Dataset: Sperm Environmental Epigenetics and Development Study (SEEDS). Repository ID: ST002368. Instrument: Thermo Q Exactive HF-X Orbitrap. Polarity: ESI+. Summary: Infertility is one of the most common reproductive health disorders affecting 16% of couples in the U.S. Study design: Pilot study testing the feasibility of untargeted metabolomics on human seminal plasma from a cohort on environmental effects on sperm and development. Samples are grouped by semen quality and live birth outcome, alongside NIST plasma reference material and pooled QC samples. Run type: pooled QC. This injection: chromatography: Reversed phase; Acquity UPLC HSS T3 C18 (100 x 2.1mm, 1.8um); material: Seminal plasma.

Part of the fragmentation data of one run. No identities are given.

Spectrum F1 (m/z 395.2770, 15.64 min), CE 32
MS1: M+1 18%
395.2806(100),80.9479(4),302.7795(3),378.8901(2)

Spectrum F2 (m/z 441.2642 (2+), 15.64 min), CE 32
859.5289(100),184.0742(35),860.5366(30),80.9477(30),315.1634(26),425.3019(22),352.8642(18),324.4040(18)
586.7104(17),132.9184(17)

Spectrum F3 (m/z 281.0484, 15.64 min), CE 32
95.0854(100),245.2263(88),81.0696(84),69.0701(83),97.1014(76),109.1013(75),263.2346(70),83.0853(61)
123.1179(60),180.8876(60)

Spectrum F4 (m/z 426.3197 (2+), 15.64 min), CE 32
426.3217(100),417.3152(22),264.2694(20),184.0738(15),180.9574(14),162.9466(13),104.1065(9),417.8159(9)
198.9690(8),86.0961(7)

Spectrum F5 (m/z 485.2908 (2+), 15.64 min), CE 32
485.2930(100),947.6025(10),948.5837(3),184.0751(2),313.9569(2),133.0864(2),359.2137(2),89.0596(2)
158.0824(1),227.5252(1)

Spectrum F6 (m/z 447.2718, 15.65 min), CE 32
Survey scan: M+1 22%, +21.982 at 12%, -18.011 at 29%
447.2736(100),429.2640(17),183.0637(13),184.0728(3),165.0513(3),104.1074(2),80.9466(2)

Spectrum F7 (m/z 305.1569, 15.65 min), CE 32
305.1589(100),220.8839(57),218.8679(45),202.8740(35),290.9636(16),219.8746(16),201.8659(14),67.9350(11)
203.8801(10),234.9004(8)

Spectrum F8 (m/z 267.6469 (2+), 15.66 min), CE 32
148.5322(100),157.5375(65),267.6469(47),184.0733(28),258.6417(23),104.1070(19),120.5190(18),129.5245(18)
112.9913(18),111.5142(8)

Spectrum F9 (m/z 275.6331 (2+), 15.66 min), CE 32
256.0034(100),312.0286(47),149.5488(44),57.0702(35),237.9925(35),104.1072(34),71.0857(31),330.0398(27)
95.0857(25),252.9577(25)

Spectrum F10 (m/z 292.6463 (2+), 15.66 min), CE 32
314.0300(100),256.0159(74),240.0997(59),57.0702(59),71.0856(47),95.0855(47),104.1069(42),312.0262(41)
85.1014(35),109.1013(29)

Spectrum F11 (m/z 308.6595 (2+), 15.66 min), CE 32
314.0298(100),256.0248(51),240.0995(37),57.0702(26),71.0857(24),332.0401(24),95.0857(23),258.0037(17)
276.6336(17),239.2370(16)

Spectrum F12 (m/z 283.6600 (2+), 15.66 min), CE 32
267.6470(100),148.5323(71),157.5376(47),268.1487(24),184.0736(21),129.5246(19),258.6419(19),104.1071(13)
112.9912(12),164.5452(10)

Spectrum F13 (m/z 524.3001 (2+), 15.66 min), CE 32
104.1070(100),184.0735(88),478.3292(40),552.2598(34),496.3414(31),86.0964(27),282.0044(20),479.3328(17)
524.2993(13),553.2610(9)

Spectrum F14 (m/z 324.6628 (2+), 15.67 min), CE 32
267.6472(100),296.9541(54),202.8744(53),220.8841(45),148.5325(39),189.0074(32),308.9756(32),290.9643(32)
157.5373(30),314.9619(30)

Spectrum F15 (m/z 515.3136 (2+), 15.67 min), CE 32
104.1070(100),515.3137(41),86.0964(11),478.3372(10),485.7769(9),313.2742(5),926.5215(4),184.0734(4)
105.1107(4),180.9575(3)

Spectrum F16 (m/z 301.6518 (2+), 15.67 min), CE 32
287.0221(100),256.0056(36),314.0298(29),269.6432(21),86.0962(20),71.0854(17),85.1005(13),170.9132(13)
57.0699(12),213.1102(12)

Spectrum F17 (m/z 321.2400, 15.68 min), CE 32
306.9437(100),204.8729(72),220.8669(65),104.1071(64),302.7976(56),206.8884(52),75.0443(50),86.0963(50)
222.8856(49),71.0854(35)

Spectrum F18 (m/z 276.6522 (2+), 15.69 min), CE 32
235.1708(100),256.0088(100),208.8835(87),190.8735(83),314.0303(69),57.0706(56),104.1074(53),240.0989(51)
149.5485(41),72.9376(39)

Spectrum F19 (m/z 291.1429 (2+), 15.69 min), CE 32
256.0031(100),312.0284(73),275.6328(55),330.0399(45),149.5487(42),266.6285(41),57.0701(40),71.0858(39)
95.0854(33),104.1069(32)

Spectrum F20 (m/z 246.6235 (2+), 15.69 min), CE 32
449.1981(100),233.0430(46),136.9318(43),219.0269(40),154.9419(34),210.9687(28),431.1859(25),201.0169(20)
157.0865(18),215.0322(17)

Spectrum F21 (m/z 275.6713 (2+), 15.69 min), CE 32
256.0016(100),312.0306(58),104.1073(50),57.0703(44),149.5488(35),71.0856(32),330.0404(32),95.0858(31)
237.9948(28),140.5446(24)

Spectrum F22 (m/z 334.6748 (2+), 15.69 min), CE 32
478.3231(100),99.0804(80),161.0097(49),173.0108(48),86.0962(36),303.1398(33),184.0721(32),104.1063(32)
57.0697(31),479.3370(24)

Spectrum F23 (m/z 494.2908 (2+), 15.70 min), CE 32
104.1070(100),449.1977(77),184.0736(63),472.7680(56),463.7643(54),496.3380(30),464.2660(27),478.3288(23)
473.2694(19),431.1844(15)

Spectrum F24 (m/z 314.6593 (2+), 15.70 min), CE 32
57.0702(100),71.0856(76),85.1013(51),95.0856(42),256.0240(27),58.0735(27),72.0890(26),96.0891(24)
109.1015(24),83.0855(22)

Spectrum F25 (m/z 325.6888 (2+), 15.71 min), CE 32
202.8726(100),296.9533(86),220.8846(79),290.9618(64),308.9736(55),218.8663(48),278.9439(46),267.6514(44)
314.9642(40),203.8755(33)

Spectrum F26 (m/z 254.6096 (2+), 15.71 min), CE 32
213.9561(100),84.9600(38),195.9473(36),222.9955(36),71.0858(34),173.1331(34),57.0702(29),269.9861(26)
241.0402(24),208.9772(21)

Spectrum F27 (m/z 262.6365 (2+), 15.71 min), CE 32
449.1973(100),136.9311(28),431.1871(23),154.9415(21),450.2009(20),210.9683(18),192.9569(16),228.9801(8)
463.2195(7),172.9529(5)

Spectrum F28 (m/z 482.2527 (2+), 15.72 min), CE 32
340.2927(100),341.2956(83),339.2895(31),313.2740(15),271.9830(11),72.0807(8),83.0855(8),95.0857(8)
467.9103(7),69.0701(7)

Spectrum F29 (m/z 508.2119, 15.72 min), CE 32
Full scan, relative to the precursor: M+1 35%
213.9563(100),269.9824(64),195.9462(26),226.9410(8),251.9713(7),211.9404(5),465.1729(4),184.0718(3)
208.9315(3),452.1859(3)

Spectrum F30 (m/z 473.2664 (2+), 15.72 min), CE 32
449.2004(100),823.4306(78),585.1895(78),417.1517(75),491.1926(72),226.9403(69),208.9312(56),353.9825(53)
211.0928(52),302.7675(52)

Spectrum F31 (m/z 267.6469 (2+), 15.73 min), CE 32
213.9562(100),148.5321(65),157.5376(45),267.6457(40),195.9453(31),95.0861(31),226.9405(30),269.9823(30)
83.0854(28),109.1018(27)

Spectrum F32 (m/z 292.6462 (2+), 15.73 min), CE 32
220.8822(100),202.8740(80),296.9502(61),218.8684(51),219.8735(47),314.0310(42),264.8251(42),80.9475(32)
256.0090(29),148.5325(26)

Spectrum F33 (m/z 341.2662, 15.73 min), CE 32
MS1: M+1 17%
341.2661(100),57.0700(1)

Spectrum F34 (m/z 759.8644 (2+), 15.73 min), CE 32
598.8908(100),599.8912(33),439.9155(21),757.8653(18),596.8973(17),920.8337(12),405.8749(11),453.9293(10)
435.9215(10),184.0729(9)

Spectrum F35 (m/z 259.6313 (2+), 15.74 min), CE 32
245.0501(100),215.0403(73),475.2131(38),213.9609(23),185.0302(20),185.9275(20),219.8749(18),457.2027(18)
136.9311(17),203.9394(17)

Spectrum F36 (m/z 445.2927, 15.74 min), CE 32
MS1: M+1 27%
445.2939(100),359.0284(7),80.9476(5),184.0733(5),73.0471(3),91.0566(3),59.0495(3),353.8774(2)

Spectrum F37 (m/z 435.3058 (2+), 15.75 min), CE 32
184.0736(100),425.8013(33),264.2690(24),426.3018(15),256.0029(13),426.7997(13),86.0965(13),265.2718(5)
185.0784(5),125.0001(5)

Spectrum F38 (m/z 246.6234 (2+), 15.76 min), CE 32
233.0431(100),219.0278(93),201.0163(58),183.9127(53),203.0323(39),157.0864(36),215.0349(35),215.0901(34)
189.0171(30),135.1174(24)

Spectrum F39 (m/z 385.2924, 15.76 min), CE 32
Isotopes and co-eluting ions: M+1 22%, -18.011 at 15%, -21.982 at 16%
385.2925(100),385.4731(1),385.0574(1)

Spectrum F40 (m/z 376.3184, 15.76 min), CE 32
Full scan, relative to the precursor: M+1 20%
376.3193(100),348.4193(1),206.7973(1),80.9484(1),159.8432(1)

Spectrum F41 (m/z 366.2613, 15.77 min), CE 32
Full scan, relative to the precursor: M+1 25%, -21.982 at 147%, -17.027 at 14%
366.2638(100),337.9310(21),138.0551(21),219.8698(14),184.0732(13),128.0326(11),80.9479(9),168.0652(9)
203.8761(5),338.9324(5)

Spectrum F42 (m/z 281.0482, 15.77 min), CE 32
95.0863(100),263.2363(91),81.0702(91),69.0701(83),109.1013(74),83.0857(67),123.1170(64),57.0704(60)
165.0908(55),208.8819(54)

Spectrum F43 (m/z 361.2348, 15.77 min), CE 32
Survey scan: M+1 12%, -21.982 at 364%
95.0856(100),80.9485(74),86.0962(71),269.7562(63),123.1170(60),100.9342(60),338.7967(59)

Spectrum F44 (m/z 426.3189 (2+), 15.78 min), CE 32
426.3237(100),417.3148(30),264.2678(19),180.9574(13),184.0731(12),162.9469(11),86.0961(10),417.8167(9)
198.9661(8),240.0308(7)

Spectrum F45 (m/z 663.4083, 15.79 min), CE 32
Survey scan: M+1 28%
663.4102(100),184.0732(3),495.2673(2),551.3147(1),165.8386(1),429.2130(1),325.1644(1),80.9475(1)
165.0872(1),118.1236(1)

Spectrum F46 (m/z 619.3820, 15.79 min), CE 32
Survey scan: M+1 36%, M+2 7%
619.3840(100),281.1339(1),179.1062(1),507.2607(1),154.8339(1),80.9475(1),253.1026(1),165.0887(1)
238.1189(1),291.1495(1)

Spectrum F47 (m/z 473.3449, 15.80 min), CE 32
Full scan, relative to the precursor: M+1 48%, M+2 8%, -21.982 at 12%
473.3452(100),52.5903(3),52.5967(1)

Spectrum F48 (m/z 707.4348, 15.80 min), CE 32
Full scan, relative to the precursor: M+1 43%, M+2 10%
707.4398(100),184.0735(65),86.0964(8),125.0000(5),104.1064(3),270.7240(2),72.9315(2)

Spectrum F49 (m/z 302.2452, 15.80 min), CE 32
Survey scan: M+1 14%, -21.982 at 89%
302.2493(100),274.8567(18),218.8903(10),256.8434(10),88.0751(10),216.8730(7),200.8790(7),106.0863(6)
255.8471(6),120.0659(5)

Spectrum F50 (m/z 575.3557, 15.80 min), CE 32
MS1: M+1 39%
575.3586(100),63.9237(3),63.9317(2),80.9472(1),184.0734(1)

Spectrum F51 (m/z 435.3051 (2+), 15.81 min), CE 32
184.0735(100),425.8015(40),264.2687(26),426.3018(16),86.0964(14),256.0029(12),426.7995(10),265.2719(7)
125.0001(6),104.1071(4)

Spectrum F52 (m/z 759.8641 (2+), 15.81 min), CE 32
598.8906(100),599.8928(31),439.9163(24),757.8665(19),596.8962(16),920.8361(12),184.0734(12),453.9283(11)
405.8727(11),435.9219(11)

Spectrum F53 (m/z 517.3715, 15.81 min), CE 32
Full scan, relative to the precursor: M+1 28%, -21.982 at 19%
517.3714(100),104.1064(1),459.2495(1)

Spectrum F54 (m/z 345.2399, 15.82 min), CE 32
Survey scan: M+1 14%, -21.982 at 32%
345.2398(100),296.9525(9),278.9413(4),202.8740(4),314.9622(4),220.8819(2),218.8681(2),284.9329(1)
308.9728(1),290.9606(1)

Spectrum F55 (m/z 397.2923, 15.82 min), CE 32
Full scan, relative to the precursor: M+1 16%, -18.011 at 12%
397.2973(100),184.0735(9),80.9473(6),159.1250(4),52.0364(4),89.9022(3)

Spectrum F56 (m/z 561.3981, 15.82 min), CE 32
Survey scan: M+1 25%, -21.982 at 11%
561.3975(100),62.3731(3),62.3815(1),80.9479(1),104.1068(1)

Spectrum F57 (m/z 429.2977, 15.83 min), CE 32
413.3060(100),184.0746(97),317.1385(66),301.1404(65),359.0330(49),86.0969(37),247.7878(33),69.9816(32)
73.0468(32)

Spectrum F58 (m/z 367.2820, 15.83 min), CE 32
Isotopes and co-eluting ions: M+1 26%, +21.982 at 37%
80.9476(100),338.9333(95),161.1318(88),147.1169(85),81.0697(74),252.7848(72),95.0852(69),109.1016(69)
90.0364(65),216.0941(63)

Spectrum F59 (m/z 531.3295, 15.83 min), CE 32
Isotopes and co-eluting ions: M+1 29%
390.3055(100),149.0597(56),107.0489(54),516.4440(50),79.0548(40),219.1746(37),57.0199(35)

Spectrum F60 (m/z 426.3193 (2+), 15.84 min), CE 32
426.3235(100),417.3128(30),264.2680(20),184.0737(14),180.9573(13),162.9465(10),417.8178(10),198.9684(9)
86.0966(8),240.0333(7)

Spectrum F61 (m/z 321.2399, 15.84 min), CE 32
321.2437(100),222.8831(20),206.8884(15),204.8723(14),306.9432(14),188.8784(9),289.1800(9),220.8707(9)
302.8142(7),163.0050(6)

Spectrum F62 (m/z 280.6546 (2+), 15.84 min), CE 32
280.6549(100),148.5323(89),157.5375(72),184.0732(32),129.5245(24),104.1072(23),271.6489(19),112.9909(18)
240.0991(15),321.2092(13)

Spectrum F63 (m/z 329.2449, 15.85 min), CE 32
98.9843(100),329.2468(98),174.9921(19),176.9887(12),208.8820(10),300.9495(9),282.9354(9),294.9561(8)
80.9479(7),217.0364(7)

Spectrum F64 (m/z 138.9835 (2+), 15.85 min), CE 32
248.8338(100),216.7181(90),72.7621(82),111.0471(73)

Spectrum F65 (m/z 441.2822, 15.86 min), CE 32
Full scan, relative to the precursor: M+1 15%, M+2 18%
176.9926(100),184.0747(53),425.2974(40),80.9479(33),337.1047(32),436.5201(30),315.1571(29)

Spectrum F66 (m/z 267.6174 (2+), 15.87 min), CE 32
213.9565(100),226.9407(45),473.1754(42),269.9823(40),195.9461(33),95.0858(26),417.1488(22),57.0702(20)
337.1823(20),491.1813(19)

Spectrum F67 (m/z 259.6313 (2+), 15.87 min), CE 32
475.2138(100),245.0504(52),215.0402(43),457.2029(41),136.9314(37),210.9671(22),154.9410(18),192.9587(17)
476.2185(16),321.2097(13)

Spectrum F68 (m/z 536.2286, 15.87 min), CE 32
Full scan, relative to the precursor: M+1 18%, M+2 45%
271.9828(100),215.9568(54),475.1746(49),213.9410(32),228.9408(24),321.0035(9),269.9664(8),181.0518(7)
195.0679(7),377.0645(7)

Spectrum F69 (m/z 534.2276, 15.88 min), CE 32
473.1756(100),397.2709(73),213.9563(73),491.1849(40),269.9830(39),226.9411(34),471.1567(25),195.9461(22)
208.9286(17),337.1816(14)

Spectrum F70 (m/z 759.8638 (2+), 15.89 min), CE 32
598.8914(100),599.8913(31),439.9155(24),757.8648(18),596.8976(16),184.0737(14),405.8738(12),453.9271(11)
435.9186(11),920.8361(11)

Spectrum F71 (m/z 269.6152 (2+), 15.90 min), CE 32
213.9560(100),216.9555(93),210.9362(78),57.0702(74),273.9793(72),272.9823(71),200.8969(66),71.0856(59)
108.9596(57),69.0697(50)

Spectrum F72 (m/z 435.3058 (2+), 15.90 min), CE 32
184.0734(100),425.8015(38),264.2682(27),426.3021(15),86.0965(12),256.0030(12),426.7993(11),265.2715(6)
125.0004(5),185.0787(4)

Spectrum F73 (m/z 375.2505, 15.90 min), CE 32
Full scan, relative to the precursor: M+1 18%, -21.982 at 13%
375.2500(100),80.9473(2),248.9155(2),262.8939(2),329.1799(2),99.0799(2),86.0960(2),218.8695(1)
82.9443(1)

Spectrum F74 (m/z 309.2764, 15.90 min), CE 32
309.2786(100),208.8837(63),190.8719(30),72.9371(28),262.8915(23),294.9616(19),206.8675(19),236.8801(14)
224.8779(13),191.8794(12)

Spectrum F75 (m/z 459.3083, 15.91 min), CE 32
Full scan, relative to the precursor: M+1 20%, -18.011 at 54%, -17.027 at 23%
459.3123(100),339.2874(6),397.3052(5),164.9868(3),120.9661(3),441.2964(3),51.0314(3),195.0018(2)
80.9479(2),202.9989(2)

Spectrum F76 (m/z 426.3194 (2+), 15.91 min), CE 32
426.3151(100),417.3148(21),264.2692(15),180.9578(11),184.0732(11),417.8169(9),162.9470(9),86.0966(6)
198.9684(6),240.0309(5)

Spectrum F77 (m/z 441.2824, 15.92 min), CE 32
425.3079(100),184.0722(95),302.7767(70),80.9483(69),315.1538(58),189.9870(42),264.2709(41),115.9187(38)

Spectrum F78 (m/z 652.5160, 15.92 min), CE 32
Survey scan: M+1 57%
184.0735(100),86.0965(9),270.2791(6),125.0000(6)

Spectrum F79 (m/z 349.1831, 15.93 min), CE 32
349.1827(100),303.1472(33),321.1568(19),174.9905(17),173.0116(16),189.0054(15),158.9944(12),272.9817(10)
285.1343(10),170.9958(8)

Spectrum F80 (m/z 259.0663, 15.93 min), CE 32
245.0509(100),215.0405(90),185.0305(28),218.8667(17),197.0301(11),82.9452(10),80.9482(9),167.0199(8)
201.0252(8),212.9460(7)

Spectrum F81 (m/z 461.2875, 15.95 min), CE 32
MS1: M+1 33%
461.2890(100),418.2415(11),443.2791(9),176.9920(3),80.9474(1),418.1246(1),417.2422(1),400.2277(1)
82.9451(1),195.0017(1)

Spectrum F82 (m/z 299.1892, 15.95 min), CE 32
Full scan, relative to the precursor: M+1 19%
285.1737(100),267.1633(26),299.1916(10),56.9650(4)

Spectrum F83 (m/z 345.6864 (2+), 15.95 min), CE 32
231.0544(100),300.1499(85),478.3281(75),213.0435(53),296.9531(35),299.1476(33),318.1595(30),282.1388(27)
86.0962(24),285.1753(23)

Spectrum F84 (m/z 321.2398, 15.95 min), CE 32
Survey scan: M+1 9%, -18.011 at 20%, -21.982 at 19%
321.2372(100),222.8824(25),306.9419(25),206.8891(15),204.8728(13),188.8792(9),220.8776(8),178.9850(6)
218.8754(6),289.1904(6)

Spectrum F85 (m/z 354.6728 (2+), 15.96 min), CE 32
184.0736(100),478.3255(98),86.0964(58),247.0263(57),104.1073(54),479.3286(45),250.0237(43),174.9893(42)
88.8255(39),88.8136(38)

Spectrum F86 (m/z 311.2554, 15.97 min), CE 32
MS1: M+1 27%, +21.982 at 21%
311.2525(100),225.0451(2),161.0970(2),95.0859(2),97.1005(1),241.0321(1),58.0662(1),208.8856(1)
159.1252(1)

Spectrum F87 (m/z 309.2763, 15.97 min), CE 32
309.2749(100),208.8835(59),72.9371(26),190.8725(23),294.9586(22),262.8899(20),206.8687(16),236.8797(11)
224.8790(11),191.8782(9)

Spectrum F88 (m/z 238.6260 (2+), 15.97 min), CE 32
433.2019(100),136.9314(37),154.9414(35),415.1929(32),225.0410(22),224.0645(22),434.1993(19),172.9523(16)
451.2110(12),224.9561(11)

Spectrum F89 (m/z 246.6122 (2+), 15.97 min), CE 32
233.0434(100),219.0264(89),226.9413(68),157.0864(60),201.0175(55),215.0897(51),183.9128(41),449.1754(38)
203.0314(37),170.9151(36)

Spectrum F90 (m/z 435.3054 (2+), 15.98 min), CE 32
184.0735(100),425.8022(38),264.2683(28),426.3040(15),86.0965(13),256.0023(12),426.8017(11),265.2707(7)
125.0004(5),181.0539(3)

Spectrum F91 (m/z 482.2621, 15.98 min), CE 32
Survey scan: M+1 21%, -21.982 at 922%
421.2089(100),482.2599(66),167.9797(61),124.9376(18),62.9818(5),204.0006(4),439.2188(3),185.9905(3)
450.1806(2),104.1068(2)

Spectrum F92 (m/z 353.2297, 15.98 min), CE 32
353.2336(100),324.9536(13),306.9433(9),266.9808(7),222.8833(7),195.1006(7),220.8746(5),143.1530(4)
104.1079(4),56.9517(3)

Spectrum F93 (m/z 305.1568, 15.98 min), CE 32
305.1580(100),220.8840(55),218.8681(41),202.8736(36),290.9636(16),219.8757(15),201.8654(15),67.9349(12)
203.8800(11),234.8987(8)

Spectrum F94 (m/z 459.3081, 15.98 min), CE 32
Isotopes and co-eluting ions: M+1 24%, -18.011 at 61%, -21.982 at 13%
417.2374(100),459.3132(27),176.9926(22),399.2267(8),145.9982(5),195.0024(5),120.9666(4),441.3028(2)

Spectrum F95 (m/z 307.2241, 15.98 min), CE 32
220.8829(100),202.8728(59),222.8830(46),218.8686(44),151.1112(34),221.8811(33),206.8890(32),204.8730(31)
242.9063(28),292.9658(28)

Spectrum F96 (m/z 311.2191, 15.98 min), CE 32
225.0428(100),109.1006(66),73.0469(63),95.0852(62),217.8948(61),208.8833(60),215.9547(59),250.9611(58)
283.9634(54),218.8672(50)

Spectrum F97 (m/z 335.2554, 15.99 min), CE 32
335.2530(100),149.0235(17),303.1402(9),216.8746(7),200.8784(5),91.0546(5),85.1003(4)

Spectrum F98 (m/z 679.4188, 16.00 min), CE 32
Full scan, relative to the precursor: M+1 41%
679.4187(100),219.1748(3),184.0735(3),169.8391(1),401.2313(1),301.1761(1),169.8679(1),302.8022(1)

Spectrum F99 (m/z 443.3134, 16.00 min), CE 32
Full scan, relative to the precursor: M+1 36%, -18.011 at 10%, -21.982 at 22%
426.8178(100),184.0743(68),110.8403(40),216.0829(34),302.7906(30)

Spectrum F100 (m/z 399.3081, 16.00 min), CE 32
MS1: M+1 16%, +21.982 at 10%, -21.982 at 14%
399.3113(100),302.7882(2),80.9480(1),135.1167(1),212.9661(1),95.0855(1),113.0724(1)
